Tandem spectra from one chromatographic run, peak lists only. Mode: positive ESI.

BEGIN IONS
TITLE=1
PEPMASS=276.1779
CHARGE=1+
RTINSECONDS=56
259.119 22
241.108 47
223.097 100
213.113 7
205.086 21
195.102 35
181.086 77
177.091 32
163.076 6
159.080 8
155.070 29
149.096 6
137.060 8
135.080 10
127.076 11
125.059 8
113.060 11
111.044 23
97.065 7
81.070 6
END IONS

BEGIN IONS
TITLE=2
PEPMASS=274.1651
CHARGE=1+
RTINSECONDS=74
274.165 5
257.102 35
250.939 9
239.092 100
232.929 23
221.081 27
211.097 22
204.933 5
203.070 11
197.081 4
193.086 24
179.070 8
175.075 10
167.994 5
151.075 7
147.081 6
133.065 8
111.044 15
END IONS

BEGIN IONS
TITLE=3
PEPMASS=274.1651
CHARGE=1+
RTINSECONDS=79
257.102 31
250.939 11
239.091 100
232.929 20
221.081 28
211.096 12
204.934 5
203.070 9
197.080 12
193.086 29
179.071 8
175.076 12
151.075 5
147.081 4
133.065 5
111.044 12
107.049 10
END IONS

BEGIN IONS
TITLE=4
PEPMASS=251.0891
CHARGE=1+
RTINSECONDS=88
251.089 100
245.982 3
232.929 2
227.972 4
223.049 5
215.971 2
183.982 6
177.008 2
165.971 2
165.044 7
164.000 4
161.012 10
149.012 5
148.005 17
147.033 13
145.989 4
143.001 2
138.127 2
134.997 5
133.017 5
131.002 5
129.994 10
129.022 4
121.028 2
120.981 2
116.986 4
115.006 3
112.991 2
110.036 2
102.970 7
98.975 3
84.960 34
END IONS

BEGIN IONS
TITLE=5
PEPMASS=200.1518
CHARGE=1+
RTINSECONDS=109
185.128 83
158.961 6
146.961 10
140.107 100
137.060 6
135.945 5
128.951 15
END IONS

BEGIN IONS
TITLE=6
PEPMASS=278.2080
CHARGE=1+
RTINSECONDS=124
247.058 5
237.109 13
236.939 6
233.150 17
232.945 13
231.933 7
218.997 8
215.140 100
213.923 34
183.912 6
169.086 8
168.138 7
165.091 7
153.092 6
143.071 7
137.097 6
125.060 18
123.117 94
123.081 32
115.075 76
112.076 34
109.065 6
101.060 11
97.065 91
85.065 8
END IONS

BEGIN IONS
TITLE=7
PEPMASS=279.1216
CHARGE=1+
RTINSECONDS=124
279.120 100
261.112 3
214.923 2
211.034 9
149.023 16
147.092 35
124.084 2
117.070 1
109.026 2
107.049 2
105.034 1
97.065 3
91.055 1
80.948 3
END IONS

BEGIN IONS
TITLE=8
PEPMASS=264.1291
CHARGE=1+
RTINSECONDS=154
264.132 100
247.100 42
246.092 3
229.144 2
229.088 6
223.094 2
211.078 3
201.094 47
177.092 2
95.085 5
81.070 6
END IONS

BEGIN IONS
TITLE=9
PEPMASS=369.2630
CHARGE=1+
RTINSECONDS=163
369.263 100
346.066 2
337.212 3
322.263 8
318.073 3
300.061 2
295.151 5
290.212 11
266.176 5
255.171 15
237.110 4
224.201 48
209.079 14
208.170 16
191.179 2
181.084 3
179.105 2
179.068 2
123.081 3
123.042 5
107.086 3
100.076 8
98.097 2
83.049 6
79.055 2
END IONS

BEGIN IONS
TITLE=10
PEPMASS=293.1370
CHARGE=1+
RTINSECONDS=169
293.136 40
275.126 100
265.075 10
211.028 9
193.017 10
169.032 5
157.084 17
155.070 31
151.021 13
137.060 15
119.049 23
109.065 5
107.049 5
91.054 5
END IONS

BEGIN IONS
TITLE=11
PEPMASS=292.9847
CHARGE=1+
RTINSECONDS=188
292.985 18
261.013 49
105.034 4
101.060 100
END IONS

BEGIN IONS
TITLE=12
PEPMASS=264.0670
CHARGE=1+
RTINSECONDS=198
264.067 14
246.056 100
159.042 76
END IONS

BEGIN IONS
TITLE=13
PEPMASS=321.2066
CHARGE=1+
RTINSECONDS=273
321.202 100
245.154 18
222.058 35
209.133 20
185.133 18
183.118 20
173.133 27
171.117 18
169.101 19
159.117 23
157.101 18
147.117 23
147.080 20
145.101 39
143.086 22
135.081 19
133.101 55
131.086 52
129.070 21
123.081 25
121.101 24
119.086 42
117.070 33
110.105 18
109.101 33
107.086 34
105.070 45
105.033 17
97.065 36
95.086 55
93.070 39
91.054 43
88.022 47
83.086 20
81.070 54
79.054 26
END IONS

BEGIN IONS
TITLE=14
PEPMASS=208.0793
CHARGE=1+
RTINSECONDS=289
208.079 80
143.997 36
125.986 19
120.981 5
102.970 18
84.960 100
END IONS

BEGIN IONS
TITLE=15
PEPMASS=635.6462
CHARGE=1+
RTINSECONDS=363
338.342 50
298.311 100
256.264 23
END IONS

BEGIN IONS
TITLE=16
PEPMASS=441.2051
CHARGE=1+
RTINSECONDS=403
441.202 52
367.173 13
311.181 5
311.146 30
309.133 6
295.151 6
295.115 5
293.137 11
267.120 8
253.142 6
253.105 14
251.125 37
237.110 55
235.131 9
235.094 6
223.092 5
211.094 9
209.079 12
197.078 17
195.100 16
193.084 21
181.084 19
179.068 22
177.089 11
165.053 9
163.073 5
153.053 7
137.058 35
125.021 5
123.081 12
123.042 100
121.063 16
115.087 12
113.060 5
97.065 9
95.086 5
END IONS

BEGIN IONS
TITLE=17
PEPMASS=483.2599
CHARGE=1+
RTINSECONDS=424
483.260 74
409.222 8
353.194 10
351.177 8
335.184 7
323.146 8
311.149 10
295.151 48
295.118 7
293.138 7
279.121 9
253.141 10
253.105 13
251.125 17
239.089 7
237.110 65
235.130 14
223.094 14
221.116 9
211.095 7
209.078 13
197.078 14
195.100 27
193.084 22
181.084 29
179.105 8
179.068 22
177.089 12
165.053 10
137.057 29
123.080 14
123.042 100
121.062 19
109.101 9
97.065 7
95.085 10
END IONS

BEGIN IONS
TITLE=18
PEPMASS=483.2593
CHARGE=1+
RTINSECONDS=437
483.258 88
353.194 14
351.179 9
311.180 8
311.145 21
309.169 9
295.152 67
295.120 9
293.173 8
291.156 7
253.105 10
251.126 23
239.088 10
237.110 79
235.130 15
223.093 16
221.115 17
211.095 10
209.079 14
195.099 37
193.084 19
181.083 35
179.105 9
179.067 31
177.089 14
165.052 9
164.081 8
163.073 10
153.053 8
137.057 30
123.080 15
123.042 100
121.063 30
109.101 10
99.044 7
97.065 7
END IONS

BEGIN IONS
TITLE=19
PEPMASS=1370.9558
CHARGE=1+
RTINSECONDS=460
708.512 7
664.458 8
663.454 72
608.395 6
607.391 49
552.331 5
551.329 54
496.269 9
495.266 100
439.204 48
383.141 17
END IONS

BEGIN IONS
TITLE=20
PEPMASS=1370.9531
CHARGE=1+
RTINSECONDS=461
708.512 7
664.458 4
663.454 83
607.392 53
551.329 54
496.270 6
495.266 100
439.204 46
383.141 17
327.078 4
END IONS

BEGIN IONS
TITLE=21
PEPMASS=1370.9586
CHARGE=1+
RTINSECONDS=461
708.511 8
663.454 81
607.391 54
551.329 57
495.266 100
439.204 45
383.141 15
END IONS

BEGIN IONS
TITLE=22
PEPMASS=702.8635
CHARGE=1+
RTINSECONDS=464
430.914 6
362.927 22
294.939 6
226.952 100
158.964 50
90.977 40
END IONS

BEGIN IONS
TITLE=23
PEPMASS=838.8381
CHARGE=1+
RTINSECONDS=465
430.914 23
362.927 30
294.939 6
226.952 100
158.964 39
90.977 27
END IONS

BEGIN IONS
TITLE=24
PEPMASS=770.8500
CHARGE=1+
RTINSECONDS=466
430.914 14
362.926 23
294.940 4
226.952 100
158.964 45
90.977 32
END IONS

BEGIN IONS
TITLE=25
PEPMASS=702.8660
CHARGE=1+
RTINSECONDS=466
430.915 5
362.927 22
226.952 100
158.964 52
90.977 37
END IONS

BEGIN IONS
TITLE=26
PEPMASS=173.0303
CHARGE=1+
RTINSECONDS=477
150.014 100
149.941 9
132.004 18
122.019 54
99.003 9
END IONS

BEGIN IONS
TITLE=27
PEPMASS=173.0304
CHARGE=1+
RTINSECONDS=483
150.014 100
149.941 15
132.004 20
131.930 5
122.019 53
99.003 10
90.903 5
END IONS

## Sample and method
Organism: Marinobacter
Instrument: Q Exactive
Preparation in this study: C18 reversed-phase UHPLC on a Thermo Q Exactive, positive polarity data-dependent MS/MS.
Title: Bacterial inhibitory zone exp 20190118
Keywords: bacteria
Repository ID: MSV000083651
